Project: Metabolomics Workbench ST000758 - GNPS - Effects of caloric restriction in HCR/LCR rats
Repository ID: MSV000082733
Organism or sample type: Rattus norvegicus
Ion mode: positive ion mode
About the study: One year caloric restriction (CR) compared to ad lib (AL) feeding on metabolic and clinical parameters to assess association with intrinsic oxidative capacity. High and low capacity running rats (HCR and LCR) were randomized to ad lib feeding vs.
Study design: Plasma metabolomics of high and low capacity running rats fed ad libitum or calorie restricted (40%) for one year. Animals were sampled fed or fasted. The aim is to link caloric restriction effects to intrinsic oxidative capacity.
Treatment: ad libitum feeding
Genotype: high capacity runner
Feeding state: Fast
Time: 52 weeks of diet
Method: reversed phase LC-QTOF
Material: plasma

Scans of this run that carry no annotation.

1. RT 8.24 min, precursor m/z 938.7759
391.2854 100
548.5040 50
475.4153 32
419.3537 17
149.0233 12
531.4748 8
279.1581 7
167.0327 5
261.1505 4
408.3178 4
577.5251 3
867.7211 3
903.7023 2
167.0704 2
149.0592 2
113.1339 2
921.7473 2
579.5272 2

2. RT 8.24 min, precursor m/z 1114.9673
369.3525 100
584.5009 74
1114.9731 30
548.5070 19
370.3584 13
567.4733 12
475.4088 11
419.3499 10
371.3578 9
688.5753 9
687.5641 7
724.6295 5
689.5983 5
538.4362 4
199.1363 4
537.4572 4
536.4592 4
724.5967 3

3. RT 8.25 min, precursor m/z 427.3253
427.3287 100
418.3245 49
180.9564 9
264.2693 7
185.1183 5
222.0154 4
121.1036 3
162.9468 3
240.0352 2
86.0989 2
136.9298 2
118.9174 2
104.1097 2
184.0722 1

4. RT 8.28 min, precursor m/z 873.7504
815.6986 100
184.0732 13
856.6629 1
797.6786 1
600.4353 1
577.5290 1

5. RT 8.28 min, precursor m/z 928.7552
928.7554 100
893.7212 27
613.4832 17
769.6005 12
875.7101 10
599.5029 9
911.7233 6
575.5015 5
577.5193 2
615.4978 2
779.6212 2
793.6404 2
489.3550 2
611.4630 2
601.5188 2
277.2161 1
629.4726 1
487.3451 1

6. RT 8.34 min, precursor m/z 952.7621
917.7215 100
899.7111 79
575.5017 78
661.4811 25
935.7338 24
637.4813 17
589.4796 16
623.5018 12
779.6125 11
599.5016 10
793.5947 10
601.5225 9
892.6324 9
615.4989 6
729.5639 6
934.7527 6
307.2035 5
313.2776 5

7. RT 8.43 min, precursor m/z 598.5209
369.3534 100
383.3643 15
598.5201 14
563.5463 7
313.2719 6
370.3579 5
581.5040 5
163.1474 5
213.1427 4
581.4865 4
581.5565 3
161.1325 3
179.1782 3
175.1501 2
497.4401 2
147.1143 2
137.1324 2
219.2085 2

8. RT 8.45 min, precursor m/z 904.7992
869.7213 100
745.5970 58
613.4821 58
575.5016 45
589.4806 41
851.7103 20
489.3580 13
587.4658 13
615.4988 12
277.2164 8
755.6193 6
887.7283 5
577.5182 5
631.4965 4
886.7532 3
463.3442 2
769.6288 2
491.3729 2

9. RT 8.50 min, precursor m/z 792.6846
792.6769 100
493.3876 37
603.5313 13
88.1129 11
519.4019 9
577.5201 3
775.6351 3
491.3786 1
495.3983 1
790.1583 1
265.2513 1
575.5046 1

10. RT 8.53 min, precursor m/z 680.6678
369.3511 100
663.4520 74
663.5730 34
607.3883 26
295.2260 15
495.2686 15
551.3257 14
277.2161 8
662.5819 5
147.1156 4
383.3174 4
645.5663 4
243.2121 3
161.1325 3
175.1482 3
439.1973 3
257.2229 3
203.1855 2

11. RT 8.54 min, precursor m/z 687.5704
687.5724 100
369.3519 79
319.2268 18
669.5634 7
301.2158 5
147.1164 2
161.1324 2
175.1494 2
135.1155 2
243.2094 2
257.2234 2
229.1929 2
233.2275 1
370.3481 1
273.2551 1
287.2775 1
285.2566 1
215.1790 1

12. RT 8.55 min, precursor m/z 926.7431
926.7339 100
629.4759 42
599.4999 17
909.7110 11
891.7051 10
627.4592 7
575.4990 6
293.2106 6
631.4924 5
601.5228 4
605.4709 3
337.2716 2
611.4633 1
653.4835 1
577.5303 1
741.5768 1
549.4824 1
313.2751 1

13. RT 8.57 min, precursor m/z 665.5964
370.3550 100
371.3609 46
369.3544 34
609.4053 24
630.5457 21
296.2283 14
295.2261 13
478.4499 12
277.2173 10
647.5602 10
257.2322 6
648.6578 5
550.4706 5
278.2338 5
248.2420 4
371.3867 4
190.1614 4
648.5482 4

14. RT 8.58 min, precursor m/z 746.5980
746.5972 100
369.3490 43
343.2274 7
729.5848 5
189.1643 5
711.5512 4
184.0723 4
529.4487 3
432.3531 3
686.5925 3
688.5798 2
243.2155 2
728.6199 2
299.2692 2
161.1346 2
490.3669 2
217.1902 2
215.1773 2

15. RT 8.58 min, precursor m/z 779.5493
779.5486 100
351.1840 35
369.1944 11
744.6198 9
369.3534 8
744.6410 8
333.1708 7
59.0635 5
719.5266 5
370.3543 5
411.2082 4
761.6335 4
762.6290 3
726.5919 3
480.3780 3
479.3857 3
478.3648 3
237.0568 2

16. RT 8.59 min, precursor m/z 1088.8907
698.6062 100
369.3516 97
1088.8750 22
663.5670 20
295.2264 14
277.2147 4
681.5731 3
391.2906 2
367.3365 1
680.5915 1
161.1332 1
259.2476 1

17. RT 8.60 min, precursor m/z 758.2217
758.2200 100
281.0507 13
503.1066 12
429.0882 9
341.0181 6
355.0696 6
415.0352 5
221.0840 3
299.0598 3
359.0257 1
326.9651 1
147.0657 1
703.5612 1
207.0317 1
295.1030 1
184.0722 1
149.0449 1
475.0018 1

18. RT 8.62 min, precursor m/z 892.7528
892.7478 100
857.7189 27
615.4932 20
563.4983 19
733.5939 15
575.4686 13
369.3517 6
491.3736 5
875.6810 4
589.4752 4
875.7083 4
601.4781 3
277.2172 3
839.7238 2
833.5965 2
587.4670 2
874.7357 2
561.4855 2

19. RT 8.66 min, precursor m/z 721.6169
370.3549 100
369.3512 84
704.5662 81
335.2204 24
336.2230 17
686.5538 14
580.5359 10
317.2090 7
318.2122 5
371.3579 4
147.1174 4
161.1331 4
243.2125 3
703.5681 3
579.5451 3
135.1162 3
203.1797 3
247.2471 3

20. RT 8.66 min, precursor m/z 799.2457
391.2835 100
392.2884 85
799.2503 83
149.0236 32
279.1600 17
167.0338 14
59.0630 12
369.3516 11
280.1595 8
168.0357 8
184.0693 6
781.6711 5
370.3507 5
119.0266 4
746.5170 3
150.0298 3
408.3110 2
717.5830 2

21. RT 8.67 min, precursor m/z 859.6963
859.7005 100
824.6912 11
184.0736 6
799.5087 5
701.5506 3
758.5552 3
549.4879 3
817.5129 3
697.6754 3
697.6970 2
824.7220 2
577.4508 2
842.6807 2
842.7132 2
605.4748 2
603.4698 2
548.4675 2
530.4656 2

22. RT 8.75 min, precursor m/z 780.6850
780.6838 100
102.1287 19
479.3691 4
369.3521 3
605.5499 2
745.6296 2
100.1137 2
481.3905 2
351.1853 2
352.1848 1
507.4123 1
369.1962 1
763.6326 1
720.5292 1
370.1997 1
579.5379 1
605.5310 1
453.3532 1

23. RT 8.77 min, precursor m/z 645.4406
645.4426 100
369.3515 18
367.3412 2
589.3984 2
439.2725 2
425.3459 2
345.1619 1
277.2167 1
383.2129 1
627.5618 1
161.1308 1
135.1152 1
219.2084 1
643.4843 1
215.1824 1
189.1678 1
243.2108 1
229.1982 1

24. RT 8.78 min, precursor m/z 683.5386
683.5372 100
369.3519 34
665.6577 6
315.1965 5
367.3305 5
147.1171 2
370.3545 2
175.1479 2
243.2112 2
665.6917 2
217.2002 2
663.5538 1
257.2258 1
219.2094 1
121.1010 1
161.1309 1
229.1913 1
551.3360 1

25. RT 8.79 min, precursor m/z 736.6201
369.3512 100
383.3668 34
370.3547 13
687.5632 13
371.3621 12
669.5620 8
701.5718 8
719.5929 8
701.6047 7
319.2297 7
301.2174 6
367.3418 6
719.5521 5
687.6044 5
147.1180 4
287.2800 3
718.6363 3
175.1508 3

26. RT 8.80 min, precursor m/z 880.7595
880.7554 100
589.4813 35
551.5021 25
845.7148 18
721.5970 16
277.2188 3
507.4024 3
827.7051 2
200.2368 2
369.3514 2
467.3730 2
561.4506 2
607.4883 2
739.6094 1
820.5786 1
863.7208 1
863.6901 1
477.4041 1

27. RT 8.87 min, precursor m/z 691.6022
691.5991 100
397.3844 39
295.2301 8
369.3542 7
674.5125 5
277.2124 5
505.4784 4
370.3614 3
161.1346 3
287.2863 3
413.2597 3
547.4445 3
59.0619 3
257.2221 2
301.0822 2
203.1827 2
147.1142 2
673.5972 2

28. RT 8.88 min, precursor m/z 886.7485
851.7103 100
886.7387 70
595.4701 10
575.5012 8
573.4870 6
571.4733 5
869.7107 4
597.4898 3
833.6988 3
259.2048 2
569.4532 2
315.2320 1
261.2198 1

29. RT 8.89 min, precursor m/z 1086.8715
369.3516 100
696.5893 63
1086.8645 45
679.5644 29
311.2213 21
293.2108 14
391.2851 5

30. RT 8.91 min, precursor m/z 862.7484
827.7093 100
862.7388 80
549.4869 15
599.4968 14
545.4558 11
571.4694 9
809.6962 8
573.4883 7
261.2217 7
369.3520 6
802.5477 5
606.4814 4
547.4735 4
845.6935 3
370.3546 2
845.6200 2
845.6533 2
802.5150 2

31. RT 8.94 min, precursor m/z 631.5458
369.3521 100
631.5518 57
293.2115 17
175.1476 4
263.2028 4
147.1168 4
161.1305 4
201.1628 3
153.0907 2
273.2659 2
135.1136 2
571.3147 2
189.1651 2
215.1782 2
205.1937 2
243.2073 2
261.2570 2
259.2391 2

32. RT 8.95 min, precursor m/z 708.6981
708.6953 100
59.0629 11
368.3395 4
369.3473 3
672.6295 2
367.3407 2
409.3255 2
381.3503 2
632.6246 2
603.5343 1
706.3881 1
575.4774 1
691.7094 1
632.6428 1
264.2699 1
411.3321 1
370.3603 1
691.5655 1

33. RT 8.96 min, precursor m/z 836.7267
836.7173 100
801.6959 57
523.4699 21
545.4506 18
369.3503 16
573.4847 16
261.2189 8
783.6917 8
777.6070 7
184.0767 5
535.4010 5
537.4024 5
776.6492 4
783.6588 3
317.2542 3
563.4224 3
446.2841 3
605.5245 2

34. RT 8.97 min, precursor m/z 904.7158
631.4913 100
605.4758 78
577.5168 53
887.7318 26
293.2106 18
869.7224 8
613.4790 2
275.1990 1

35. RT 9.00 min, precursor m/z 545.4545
545.4567 100
275.1638 18
219.1031 15
205.1615 6
257.1549 5
229.1603 4
247.1700 3
177.0921 3
233.1529 2
527.4573 2
175.0752 2
527.4232 1
489.3795 1
215.1607 1
173.0983 1
293.1852 1
277.1847 1
527.4423 1

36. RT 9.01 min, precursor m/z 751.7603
710.3794 100
751.7608 46
398.3877 27
397.3864 17
88.1134 16
102.1284 14
370.3519 11
369.3514 10
709.3893 7
734.6085 7
711.3708 5
632.6258 4
59.0628 4
702.5551 3
634.6310 3
674.5474 3
694.3347 3
702.5316 2

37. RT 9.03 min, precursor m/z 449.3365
449.3358 100
59.0627 86
102.1261 3
241.0491 1
181.0188 1

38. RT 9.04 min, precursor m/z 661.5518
661.5466 100
369.3509 72
626.6106 49
383.3351 10
381.3141 9
346.3411 5
360.3531 4
287.2709 4
161.1347 4
243.2118 3
147.1179 3
367.3427 3
381.3324 3
179.1703 2
215.1842 2
259.2383 2
149.1352 2
277.2131 2

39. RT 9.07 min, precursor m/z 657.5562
370.3531 100
369.3511 100
622.5903 24
657.5559 21
440.3842 18
622.5563 14
592.3776 11
383.3190 10
384.3261 9
368.3436 7
289.1706 7
136.1179 6
367.3399 5
149.1348 5
289.1877 4
273.2538 4
259.2356 3
243.2074 3

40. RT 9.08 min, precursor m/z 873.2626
873.2617 100
855.7119 77
856.7009 55
575.4625 19
613.4843 16
576.4716 12
856.7309 11
855.6795 10
577.5052 10
573.4461 10
786.5801 9
562.4761 9
786.6161 7
856.7600 7
195.0372 7
369.3491 7
613.4614 6
562.5113 5

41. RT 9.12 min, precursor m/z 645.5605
369.3507 100
645.5574 68
367.3362 13
277.2163 5
161.1310 4
147.1167 4
243.2099 3
175.1494 2
287.2691 2
257.2246 2
203.1778 2
135.1147 2
259.2417 2
368.1657 2
149.1312 2
233.2241 1
215.1813 1
273.2581 1

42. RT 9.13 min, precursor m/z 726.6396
397.3820 100
726.6302 61
369.3500 38
398.3861 14
399.3896 12
691.5987 10
709.6003 7
673.5873 4
295.2249 4
88.1131 4
161.1312 3
147.1155 3
395.3660 3
663.5772 3
243.2083 3
229.1933 2
175.1485 2
135.1181 2

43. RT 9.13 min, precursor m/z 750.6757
750.6660 100
397.3818 36
88.1132 24
369.3508 18
709.3793 9
701.5503 5
715.6041 3
398.3818 2
301.2139 2
333.2066 2
733.6231 2
161.1319 2
135.1187 1
59.0623 1
732.6334 1
370.3563 1
259.2479 1
257.2255 1

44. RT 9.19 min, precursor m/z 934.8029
934.8029 100
899.7599 25
605.5485 17
615.4975 16
917.7175 14
617.5104 12
775.6462 9
575.5019 7
577.5168 7
661.4842 4
589.4857 3
491.3685 3
881.7629 3
535.4313 3
277.2159 3
643.5193 3
369.3535 2
533.4222 2

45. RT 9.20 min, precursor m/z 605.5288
605.5266 100
369.3525 53
587.4402 16
237.1866 7
397.3119 6
287.2745 5
317.2559 5
367.3431 4
135.1173 4
109.0989 3
219.1739 3
214.2603 3
177.1555 3
149.1352 3
145.1004 3
569.4310 3
243.2189 2
201.1615 2

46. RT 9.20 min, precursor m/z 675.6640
640.6268 100
360.3524 28
675.6626 10
658.6348 3

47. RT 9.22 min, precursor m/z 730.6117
369.3512 100
695.5737 18
327.2277 5
147.1163 4
161.1315 4
243.2117 3
367.3328 3
287.2737 3
259.2381 2
135.1157 2
257.2271 2
713.5961 2
149.1328 2
203.1815 1
229.1953 1
273.2637 1
189.1668 1
215.1774 1

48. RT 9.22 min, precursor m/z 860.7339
860.7280 100
843.7066 96
549.4874 26
587.4678 26
615.4982 18
561.4546 17
589.4819 15
277.2151 12
551.5012 6
575.5091 6
547.4675 6
563.4704 4
756.6031 3
577.5192 3
369.3519 3
825.7086 2
696.6093 2
195.0376 2

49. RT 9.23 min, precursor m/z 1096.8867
369.3510 100
671.5738 46
706.6115 38
1096.8844 24
391.2835 9
303.2315 8
367.3355 7
688.5969 2
243.2101 1
279.1596 1
149.0217 1

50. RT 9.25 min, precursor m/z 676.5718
641.6295 100
361.3563 15
360.3530 13
640.6280 4
659.6417 4
639.5698 1

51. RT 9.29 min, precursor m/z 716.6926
716.6926 100
59.0631 32
383.3656 4
369.3502 3
699.5899 3
381.3583 2
370.3546 1
319.2301 1
317.2231 1
699.6116 1
88.1119 1
371.3531 1

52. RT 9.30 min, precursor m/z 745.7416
745.7421 100
88.1136 80
59.0625 1
687.5502 1
88.0781 1
384.3755 1

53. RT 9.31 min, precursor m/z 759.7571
102.1285 100
759.7582 70
184.0733 23
185.0756 3
369.3450 3
337.2367 2
696.5905 2
757.1381 2
370.3600 2
699.5753 1
699.5961 1
100.1136 1
125.0008 1
60.0831 1

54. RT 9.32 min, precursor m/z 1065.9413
391.2842 100
640.6265 77
675.6614 29
1065.9392 26
149.0234 10
279.1597 6
360.3513 4
408.3096 4
658.6379 4
167.0331 4
261.1483 3
401.1948 3
392.2867 2
639.6174 2
113.1337 1

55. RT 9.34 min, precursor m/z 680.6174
680.6193 100
369.3520 21
383.3310 18
663.5679 10
663.4520 5
295.2279 4
365.3211 2
662.6724 1
277.2167 1
607.3912 1
551.3273 1
495.2644 1
645.5561 1
678.4379 1
161.1334 1
370.3542 1

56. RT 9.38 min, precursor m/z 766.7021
102.1285 100
88.1133 86
369.3531 9
103.1328 4

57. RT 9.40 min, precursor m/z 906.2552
906.2567 100
429.0880 16
355.0703 11
870.7558 5
341.0185 4
221.0833 3
281.0512 3
577.5169 2
889.2274 2
295.1043 2
606.4774 1
632.4970 1
871.7639 1
503.1039 1
888.7397 1
578.5188 1
415.0349 1
359.0250 1

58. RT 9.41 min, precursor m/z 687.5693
687.5665 100
369.3512 69
319.2260 25
301.2155 4
161.1326 2
147.1163 2
243.2099 2
135.1163 1
175.1468 1
259.2437 1
287.2729 1
318.2107 1
257.2272 1
189.1634 1
215.1793 1
233.2251 1
273.2589 1
149.1324 1

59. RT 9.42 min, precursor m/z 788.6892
788.6888 100
102.1287 24
491.4111 3
184.0735 3
575.5070 1
771.6580 1
601.5183 1
599.5038 1
489.3985 1
515.4085 1

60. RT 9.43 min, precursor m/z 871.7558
615.4972 100
577.5186 90
589.4819 73
277.2170 23
179.1436 9
351.2545 2
135.1163 1
868.9188 1

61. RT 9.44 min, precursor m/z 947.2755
631.4908 100
603.5410 83
911.8052 65
369.3470 65
619.4811 58
102.1288 49
597.5077 40
619.5704 39
293.2079 38
599.5110 38
647.5226 33
869.7484 31
59.0632 30
600.5156 25
577.5159 25
616.4971 19
605.5532 19
604.5316 19

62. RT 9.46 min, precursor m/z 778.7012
743.6205 100
116.1433 48
761.6270 31
473.3308 18
88.1132 15
491.3417 15
221.0487 8
731.5818 8
369.3531 8
237.0418 8
725.6096 6
479.2998 5
253.0391 4
193.0185 3
461.2899 3
507.3361 3
713.5899 2
725.6354 2

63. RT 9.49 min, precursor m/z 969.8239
969.8266 100
934.7869 16
184.0721 10
685.5621 4
633.6357 3
951.8669 2
652.5331 2
632.6335 2
369.3490 2
966.6434 1
264.2664 1
952.6310 1
925.5786 1
664.5839 1
651.5241 1
606.5479 1
367.2269 1
909.5724 1

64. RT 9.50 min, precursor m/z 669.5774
669.5798 100
301.2340 31
369.3495 15
370.3536 5
667.4286 1
367.3355 1
279.0976 1
287.2826 1
147.1175 1
215.1815 1
179.1797 1
257.2254 1

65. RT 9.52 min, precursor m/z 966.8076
966.7980 100
931.7713 59
603.5347 10
629.5485 9
949.7673 6
605.5424 6
649.5166 5
647.5034 3
631.5735 3
604.5378 3
369.3451 3
651.5311 2
631.5502 2
949.7211 2
577.5142 2
311.2375 1
949.7990 1
621.4774 1

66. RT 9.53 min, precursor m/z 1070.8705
663.5690 100
369.3510 57
295.2263 41
1070.8641 26
680.5938 12
277.2160 7

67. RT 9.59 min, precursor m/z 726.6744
88.1131 100
398.3872 42
397.3834 40
481.4261 34
399.3891 34
509.4589 25
495.4431 22
467.4064 21
453.3935 19
383.3711 14
439.3787 13
537.4854 12
369.3507 11
691.6650 10
312.2258 7
59.0626 7
383.3276 7
691.6371 6

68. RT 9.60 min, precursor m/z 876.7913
859.7379 100
369.3525 37
603.5011 32
589.4836 28
617.5109 20
563.5023 19
565.5206 16
577.4849 11
277.2165 9
575.4673 8
591.4990 7
577.5190 5
841.7419 5
858.7509 4
841.7131 4
841.7686 4
575.4879 4
579.4952 3

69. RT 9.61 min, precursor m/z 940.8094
923.7670 100
905.7596 50
577.5191 19
641.5105 18
603.5342 17
579.5307 16
613.4870 13
629.5504 12
643.5254 11
615.4984 10
621.4876 9
605.5495 7
623.4988 5
667.5283 5
639.4940 4
277.2176 4
627.5383 3
617.5112 3

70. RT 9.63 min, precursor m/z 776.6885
776.6876 100
88.1129 13
758.7347 12
264.2689 3
502.5037 3
369.3480 1
774.1774 1
758.8112 1

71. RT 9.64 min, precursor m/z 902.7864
902.7749 100
885.7542 92
615.4992 31
603.4990 22
591.5347 19
277.2155 10
589.4977 7
629.5064 6
867.7396 3
601.5036 3
369.3523 3
605.5142 3
853.7197 2
607.5528 2
617.5128 2
815.6885 2
605.5539 2
597.4953 1

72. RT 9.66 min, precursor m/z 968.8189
968.8108 100
933.7846 82
651.5354 15
603.5332 11
605.5460 8
649.5189 7
631.5676 5
951.7817 4
632.6285 3
607.5582 3
606.5488 3
653.5485 2
915.7791 2
369.3526 2
575.4879 2
950.8291 2
853.7258 2
629.5449 1

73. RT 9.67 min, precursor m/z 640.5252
623.4998 100
567.4365 60
353.2115 59
241.0849 57
297.1482 56
199.0767 56
640.5333 49
384.3325 37
383.3309 28
511.3799 28
255.1399 23
367.3358 13
622.6217 9
605.5425 5
511.4057 4
605.6693 4
250.1760 3
370.3609 3

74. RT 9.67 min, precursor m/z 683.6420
370.3553 100
369.3513 62
666.5866 48
297.2426 20
298.2448 12
384.3336 11
383.3312 10
279.2325 6
366.3240 4
280.2383 3
371.3615 3
161.1323 3
147.1176 3
372.3596 2
295.2277 2
259.2400 2
278.2178 2
365.3179 2
